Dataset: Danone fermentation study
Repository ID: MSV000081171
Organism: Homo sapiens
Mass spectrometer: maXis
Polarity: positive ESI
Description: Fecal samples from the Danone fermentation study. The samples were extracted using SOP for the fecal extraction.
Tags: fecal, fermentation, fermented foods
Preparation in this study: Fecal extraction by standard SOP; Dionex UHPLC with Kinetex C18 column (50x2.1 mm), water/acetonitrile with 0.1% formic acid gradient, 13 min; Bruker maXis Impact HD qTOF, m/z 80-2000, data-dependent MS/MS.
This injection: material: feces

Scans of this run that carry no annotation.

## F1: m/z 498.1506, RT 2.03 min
1. 115.038, 5
2. 133.049, 5
3. 153.053, 17
4. 170.056, 7
5. 185.081, 100
6. 186.089, 8
7. 197.079, 7
8. 206.050, 5
9. 209.080, 11
10. 227.091, 11
11. 281.096, 8
12. 317.121, 7
13. 403.090, 6
14. 498.154, 39

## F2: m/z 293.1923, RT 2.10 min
1. 102.087, 13
2. 123.116, 25
3. 124.119, 9
4. 176.136, 6
5. 185.086, 6
6. 193.139, 100
7. 194.143, 7
8. 202.107, 22
9. 215.022, 8
10. 224.110, 7
11. 229.159, 6
12. 234.174, 12
13. 282.085, 9
14. 293.189, 51

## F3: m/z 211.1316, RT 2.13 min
1. 84.963, 7
2. 99.043, 11
3. 105.034, 28
4. 114.092, 6
5. 149.059, 100
6. 150.066, 16
7. 151.068, 6
8. 153.089, 34
9. 161.016, 6
10. 165.087, 7
11. 169.118, 19
12. 183.002, 8
13. 200.043, 7
14. 211.132, 15

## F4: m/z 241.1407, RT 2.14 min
1. 77.040, 9
2. 95.046, 11
3. 105.119, 12
4. 117.055, 15
5. 117.086, 12
6. 151.074, 10
7. 158.118, 9
8. 173.004, 13
9. 188.059, 11
10. 189.032, 13
11. 195.113, 13
12. 223.105, 11
13. 224.173, 9
14. 241.140, 100

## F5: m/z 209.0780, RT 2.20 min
1. 123.041, 6
2. 136.122, 7
3. 149.059, 21
4. 149.094, 6
5. 152.070, 6
6. 153.090, 9
7. 158.059, 7
8. 166.114, 6
9. 180.102, 6
10. 184.956, 7
11. 190.127, 6
12. 197.080, 6
13. 202.099, 8
14. 209.075, 100

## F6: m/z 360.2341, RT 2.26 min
1. 105.034, 17
2. 139.036, 10
3. 146.116, 13
4. 155.099, 10
5. 163.076, 100
6. 179.027, 10
7. 181.122, 10
8. 242.059, 12
9. 243.036, 9
10. 250.916, 10
11. 277.091, 10
12. 302.099, 9
13. 334.920, 12
14. 360.238, 66

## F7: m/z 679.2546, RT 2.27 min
1. 135.044, 4
2. 181.048, 5
3. 201.926, 3
4. 263.058, 5
5. 268.007, 3
6. 337.106, 44
7. 365.136, 100
8. 366.142, 21
9. 367.159, 3
10. 403.490, 3
11. 524.194, 3
12. 553.206, 3
13. 632.407, 4
14. 636.483, 3

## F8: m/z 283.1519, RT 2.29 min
1. 84.080, 4
2. 117.059, 4
3. 197.011, 5
4. 215.022, 4
5. 223.095, 4
6. 228.054, 3
7. 229.069, 4
8. 241.920, 6
9. 265.138, 15
10. 266.036, 3
11. 268.081, 5
12. 269.085, 4
13. 281.192, 4
14. 283.152, 100

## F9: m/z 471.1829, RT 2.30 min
1. 181.052, 8
2. 193.087, 5
3. 196.019, 5
4. 234.085, 20
5. 243.104, 7
6. 261.111, 20
7. 272.064, 5
8. 277.118, 9
9. 285.064, 6
10. 316.776, 5
11. 380.104, 7
12. 411.997, 5
13. 469.190, 8
14. 471.184, 100

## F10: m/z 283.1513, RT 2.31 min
1. 98.977, 5
2. 109.065, 5
3. 114.053, 5
4. 127.077, 5
5. 142.011, 5
6. 149.089, 5
7. 204.057, 5
8. 243.142, 5
9. 247.055, 8
10. 258.139, 5
11. 265.137, 9
12. 267.174, 7
13. 281.135, 24
14. 283.151, 100

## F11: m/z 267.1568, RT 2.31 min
1. 109.063, 8
2. 135.056, 8
3. 139.060, 11
4. 187.075, 15
5. 188.082, 8
6. 199.997, 9
7. 224.045, 10
8. 234.077, 9
9. 249.119, 18
10. 249.153, 8
11. 250.113, 21
12. 251.130, 9
13. 254.063, 10
14. 267.157, 100

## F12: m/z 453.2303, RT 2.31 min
1. 123.048, 5
2. 140.068, 4
3. 193.088, 7
4. 202.014, 4
5. 205.094, 4
6. 210.013, 5
7. 270.120, 5
8. 273.021, 5
9. 326.869, 4
10. 391.193, 5
11. 407.105, 5
12. 435.221, 12
13. 436.228, 5
14. 453.230, 100

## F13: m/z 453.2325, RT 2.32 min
1. 140.066, 7
2. 163.079, 10
3. 233.074, 7
4. 249.111, 6
5. 269.076, 6
6. 287.039, 6
7. 303.081, 7
8. 305.029, 7
9. 331.139, 6
10. 431.014, 8
11. 435.222, 34
12. 436.219, 9
13. 451.211, 18
14. 453.234, 100

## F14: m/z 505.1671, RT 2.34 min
1. 165.058, 9
2. 201.123, 14
3. 243.135, 8
4. 249.038, 8
5. 251.113, 8
6. 274.101, 8
7. 301.712, 9
8. 303.083, 9
9. 333.092, 8
10. 340.176, 9
11. 362.100, 8
12. 365.130, 17
13. 432.152, 8
14. 505.167, 100

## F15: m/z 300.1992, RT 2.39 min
1. 81.072, 10
2. 84.082, 9
3. 102.092, 23
4. 115.036, 6
5. 123.118, 19
6. 145.049, 17
7. 193.138, 84
8. 202.106, 41
9. 203.114, 7
10. 216.124, 13
11. 217.126, 6
12. 219.113, 5
13. 242.135, 5
14. 300.199, 100

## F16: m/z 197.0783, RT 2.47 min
1. 81.075, 6
2. 93.068, 5
3. 109.060, 6
4. 109.098, 5
5. 146.061, 7
6. 150.064, 8
7. 151.082, 7
8. 156.973, 10
9. 167.105, 10
10. 180.999, 6
11. 181.114, 9
12. 191.053, 7
13. 195.090, 7
14. 197.080, 100

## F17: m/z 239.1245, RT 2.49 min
1. 79.018, 7
2. 105.040, 9
3. 119.022, 11
4. 135.041, 8
5. 138.030, 12
6. 145.063, 8
7. 162.091, 7
8. 163.077, 35
9. 201.068, 10
10. 204.969, 7
11. 209.060, 7
12. 220.167, 7
13. 221.120, 16
14. 239.122, 100

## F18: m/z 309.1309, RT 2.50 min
1. 98.040, 8
2. 111.052, 7
3. 123.088, 8
4. 131.090, 9
5. 177.042, 9
6. 188.067, 8
7. 189.099, 8
8. 219.079, 7
9. 234.078, 17
10. 283.030, 7
11. 290.109, 9
12. 307.153, 8
13. 307.219, 8
14. 309.135, 100

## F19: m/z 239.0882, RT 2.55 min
1. 85.065, 2
2. 105.032, 9
3. 106.037, 3
4. 163.075, 16
5. 164.091, 5
6. 168.074, 3
7. 172.955, 3
8. 181.093, 3
9. 183.089, 3
10. 199.042, 3
11. 200.020, 3
12. 210.977, 2
13. 212.037, 4
14. 239.087, 100

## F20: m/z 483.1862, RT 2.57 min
1. 105.037, 7
2. 145.049, 10
3. 175.060, 6
4. 205.086, 18
5. 206.084, 6
6. 207.106, 8
7. 261.112, 5
8. 266.077, 7
9. 267.161, 7
10. 285.111, 7
11. 303.086, 6
12. 303.127, 10
13. 481.259, 100
14. 483.184, 6

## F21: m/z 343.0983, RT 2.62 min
1. 105.034, 10
2. 116.007, 5
3. 125.028, 6
4. 127.075, 6
5. 136.938, 7
6. 163.045, 8
7. 163.076, 100
8. 164.081, 17
9. 181.048, 19
10. 182.058, 6
11. 312.086, 6
12. 321.133, 6
13. 331.110, 7
14. 341.192, 6

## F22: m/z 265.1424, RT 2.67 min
1. 109.040, 7
2. 123.047, 7
3. 133.101, 6
4. 144.062, 7
5. 169.105, 7
6. 171.106, 7
7. 174.043, 10
8. 177.002, 6
9. 189.132, 7
10. 194.074, 6
11. 215.027, 7
12. 234.997, 8
13. 243.055, 8
14. 265.142, 100

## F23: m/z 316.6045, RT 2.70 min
1. 105.033, 8
2. 149.059, 100
3. 150.063, 11
4. 167.070, 5
5. 249.111, 5
6. 305.096, 10
7. 314.098, 6

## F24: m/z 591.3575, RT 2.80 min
1. 89.059, 70
2. 131.076, 18
3. 133.087, 84
4. 177.110, 56
5. 221.145, 18
6. 239.146, 14
7. 265.165, 26
8. 267.155, 25
9. 279.115, 13
10. 283.187, 16
11. 351.137, 15
12. 441.264, 17
13. 513.770, 14
14. 591.364, 100

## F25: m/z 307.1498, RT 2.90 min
1. 105.035, 8
2. 167.031, 5
3. 207.072, 5
4. 209.064, 4
5. 210.079, 5
6. 214.983, 5
7. 230.004, 4
8. 238.731, 5
9. 250.078, 6
10. 263.082, 4
11. 289.068, 5
12. 290.285, 4
13. 305.132, 18
14. 307.153, 100

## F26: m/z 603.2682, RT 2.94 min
1. 181.052, 4
2. 209.051, 3
3. 227.059, 16
4. 245.071, 31
5. 246.068, 3
6. 263.081, 45
7. 264.085, 6
8. 415.164, 100
9. 416.166, 19
10. 417.171, 7
11. 419.156, 3
12. 433.178, 3

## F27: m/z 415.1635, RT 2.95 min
1. 165.127, 5
2. 176.995, 4
3. 177.083, 4
4. 183.034, 7
5. 189.041, 9
6. 227.057, 10
7. 227.242, 5
8. 245.068, 52
9. 263.079, 79
10. 281.089, 8
11. 283.026, 5
12. 371.138, 5
13. 413.219, 5
14. 415.164, 100

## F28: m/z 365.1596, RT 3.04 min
1. 96.081, 67
2. 127.073, 63
3. 141.169, 56
4. 163.079, 54
5. 195.100, 52
6. 243.102, 67
7. 246.108, 54
8. 327.144, 65
9. 335.682, 54
10. 338.734, 59
11. 342.863, 54
12. 347.181, 54
13. 351.098, 59
14. 363.179, 100

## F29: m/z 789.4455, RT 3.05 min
1. 187.012, 2
2. 233.048, 2
3. 249.055, 3
4. 309.134, 2
5. 427.665, 2
6. 446.234, 3
7. 465.185, 2
8. 529.324, 2
9. 587.085, 2
10. 713.229, 2
11. 771.377, 2
12. 785.494, 2
13. 786.565, 3
14. 789.450, 100

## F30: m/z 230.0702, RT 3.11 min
1. 105.033, 55
2. 106.036, 6
3. 149.059, 13
4. 150.063, 14
5. 160.990, 7
6. 163.026, 7
7. 179.001, 10
8. 181.037, 6
9. 197.011, 27
10. 207.053, 6
11. 212.100, 4
12. 215.023, 43
13. 225.065, 5
14. 230.070, 100
